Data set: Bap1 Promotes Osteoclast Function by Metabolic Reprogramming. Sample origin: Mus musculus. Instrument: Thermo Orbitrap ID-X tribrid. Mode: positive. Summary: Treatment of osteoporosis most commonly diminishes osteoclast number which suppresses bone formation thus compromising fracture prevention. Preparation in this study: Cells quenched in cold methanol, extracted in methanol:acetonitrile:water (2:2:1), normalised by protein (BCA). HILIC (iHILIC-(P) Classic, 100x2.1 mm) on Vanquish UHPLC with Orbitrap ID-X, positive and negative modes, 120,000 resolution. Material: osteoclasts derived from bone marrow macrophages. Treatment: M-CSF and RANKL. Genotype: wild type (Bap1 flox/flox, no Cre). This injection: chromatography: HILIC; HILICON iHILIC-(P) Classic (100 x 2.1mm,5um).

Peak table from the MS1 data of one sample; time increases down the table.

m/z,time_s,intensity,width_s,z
168.066,396,1.9e4,42,-
331.197,396,1.8e4,11,-
338.182,396,1.4e4,11,-
597.725,396,1.1e4,9,-
182.190,396,9.9e3,20,-
141.113,396,9.5e3,15,-
108.056,396,8.4e3,11,-
309.129,398,1.5e5,11,1
227.114,398,6.0e4,9,-
360.150,398,2.8e4,9,-
498.256,398,2.0e4,13,-
126.055,398,1.9e4,18,-
377.203,398,9.9e3,24,-
663.380,398,9.4e3,9,-
842.886,398,8.1e3,11,2
416.860,399,1.0e5,9,-
336.894,399,5.8e4,13,-
438.842,399,1.9e4,13,-
159.076,399,1.8e4,13,-
106.053,399,1.6e4,37,-
514.837,399,1.4e4,9,-
116.011,399,1.2e4,7,-
555.298,399,9.3e3,7,-
489.115,401,1.6e5,9,1
534.636,401,1.0e5,9,3
91.029,401,7.6e4,69,-
577.748,401,3.2e4,7,2
433.887,401,2.4e4,11,-
176.103,401,2.3e4,13,-
498.298,401,1.3e4,9,-
232.129,401,1.2e4,13,-
531.407,401,1.0e4,13,-
540.834,401,9.0e3,11,-
136.087,401,7.5e3,29,-
531.864,401,7.4e3,7,-
654.771,401,7.3e3,13,-
410.725,403,4.6e4,13,2
431.073,403,4.0e4,9,-
217.082,403,2.8e4,9,-
235.092,403,2.7e4,11,-
573.263,403,1.8e4,13,-
308.064,403,1.6e4,9,-
133.063,403,1.4e4,28,-
560.079,403,1.4e4,7,-
475.262,403,1.1e4,18,-
550.609,403,1.1e4,9,3
333.177,403,9.4e3,13,-
319.125,403,7.0e3,30,-
358.876,403,6.5e3,15,-
164.107,403,4.7e3,11,-
706.066,405,8.7e4,9,1
505.262,405,7.3e4,9,1
289.187,405,4.1e4,13,1
248.160,405,2.8e4,11,-
116.107,405,2.4e4,24,-
636.284,405,1.9e4,13,-
349.054,405,1.6e4,9,-
138.055,405,1.2e4,16,-
331.156,405,1.2e4,9,-
144.066,405,1.1e4,47,-
137.046,405,1.0e4,22,-
665.677,405,9.9e3,7,3
204.087,407,7.1e4,9,-
625.116,407,5.9e4,11,1
630.071,407,2.3e4,9,-
955.464,407,1.8e4,9,2
478.737,407,1.0e4,9,-
405.010,407,7.8e3,7,-
175.071,407,7.0e3,9,-
149.071,407,7.0e3,11,-
181.122,407,6.5e3,33,-
269.211,407,4.8e3,18,-
637.312,408,9.2e4,9,3
686.359,408,3.9e4,7,2
498.219,408,2.5e4,9,-
214.144,408,2.1e4,146,-
124.076,408,1.7e4,141,-
478.487,408,1.6e4,7,-
374.215,408,1.1e4,11,-
152.107,408,1.1e4,110,-
95.086,408,8.4e3,58,-
125.090,408,7.3e3,15,-
283.122,408,7.0e3,11,-
99.044,408,6.4e3,22,-
343.209,410,1.0e5,13,1
112.051,410,7.7e4,13,-
221.077,410,6.5e4,9,-
262.103,410,5.5e4,13,-
492.241,410,3.2e4,11,-
292.114,410,2.0e4,9,-
220.634,410,1.9e4,18,-
482.198,410,1.8e4,7,-
543.969,410,1.6e4,9,-
222.149,410,1.6e4,147,-
407.694,410,1.6e4,9,-
871.462,410,1.5e4,6,-
123.092,410,1.5e4,81,-
336.140,410,1.4e4,7,-
126.066,410,1.4e4,219,-
376.219,410,1.1e4,13,-
404.225,410,1.1e4,15,-
152.057,410,1.1e4,24,-
386.240,410,7.7e3,9,-
278.098,410,6.4e3,11,-
138.103,410,6.0e3,22,-
164.008,412,3.2e4,15,-
380.191,412,1.5e4,9,-
440.262,412,7.7e3,11,-
141.066,412,7.6e3,20,-
187.108,412,7.0e3,35,-
168.077,412,6.9e3,29,-
162.103,412,4.1e3,19,-
315.203,414,1.4e5,11,1
138.091,414,1.4e5,7,-
756.173,414,6.3e4,7,-
335.074,414,6.2e4,9,-
283.045,414,5.2e4,7,-
428.176,414,5.2e4,9,-
274.092,414,4.1e4,9,-
321.185,414,2.5e4,11,-
637.137,414,2.5e4,11,-
292.103,414,2.3e4,9,-
749.282,414,2.3e4,15,-
290.269,414,2.0e4,146,-
172.072,414,2.0e4,15,-
68.350,414,1.5e4,7,-
68.351,414,1.3e4,7,-
363.199,414,1.2e4,17,-
305.027,414,1.2e4,7,-
346.208,414,1.0e4,9,-
353.114,414,7.8e3,9,-
158.081,414,6.0e3,24,-
194.085,416,4.2e4,101,-
248.088,416,3.5e4,11,-
146.118,416,3.3e4,13,-
646.034,416,2.4e4,11,3
262.051,416,2.0e4,19,-
310.835,416,2.0e4,9,-
276.167,416,1.6e4,11,-
535.791,416,1.3e4,11,-
514.273,416,1.1e4,11,-
103.955,416,1.0e4,51,-
98.073,416,6.5e3,26,-
465.078,418,6.9e4,9,-
194.102,418,6.4e4,19,-
652.080,418,3.0e4,9,-
198.149,418,2.4e4,146,-
381.700,418,2.1e4,9,-
434.225,418,1.8e4,7,-
360.199,418,1.7e4,15,-
465.749,418,1.4e4,9,-
172.116,418,1.2e4,134,-
384.026,418,1.1e4,9,-
325.056,418,8.2e3,7,-
220.003,418,7.4e3,11,-
115.088,418,5.7e3,37,-
114.068,418,5.5e3,13,-
722.360,420,7.2e4,9,3
268.048,420,6.3e4,11,-
346.041,420,6.1e4,9,-
442.738,420,5.1e4,11,2
392.112,420,3.6e4,9,-
685.017,420,3.5e4,7,-
235.913,420,2.7e4,139,-
426.246,420,2.0e4,11,-
213.627,420,1.6e4,7,-
685.351,420,1.4e4,13,-
219.097,420,1.4e4,8,-
177.096,420,8.6e3,11,-
161.056,420,6.3e3,17,-
213.095,420,5.8e3,58,-
474.268,420,5.6e3,15,-
447.259,421,2.2e4,9,-
129.102,421,1.8e4,249,-
580.794,421,1.2e4,9,-
111.080,421,1.2e4,43,-
319.161,421,1.1e4,11,-
491.257,421,1.0e4,11,-
151.061,421,9.6e3,50,-
376.525,421,8.5e3,8,-
284.172,421,7.3e3,9,-
201.123,421,7.2e3,7,-
239.164,421,6.7e3,17,-
212.101,421,6.1e3,17,-
428.037,423,6.8e4,9,-
605.289,423,5.5e4,9,-
544.322,423,5.0e4,11,2
158.154,423,4.1e4,38,-
362.156,423,1.1e4,9,-
662.318,423,1.0e4,9,-
338.342,423,8.7e3,31,-
109.101,423,7.5e3,17,-
748.298,425,6.6e4,9,1
392.214,425,4.3e4,9,-
477.242,425,4.1e4,11,-
244.166,425,3.1e4,15,-
290.146,425,3.0e4,9,-
433.240,425,2.6e4,13,-
486.783,425,2.6e4,13,2
993.224,425,2.5e4,8,-
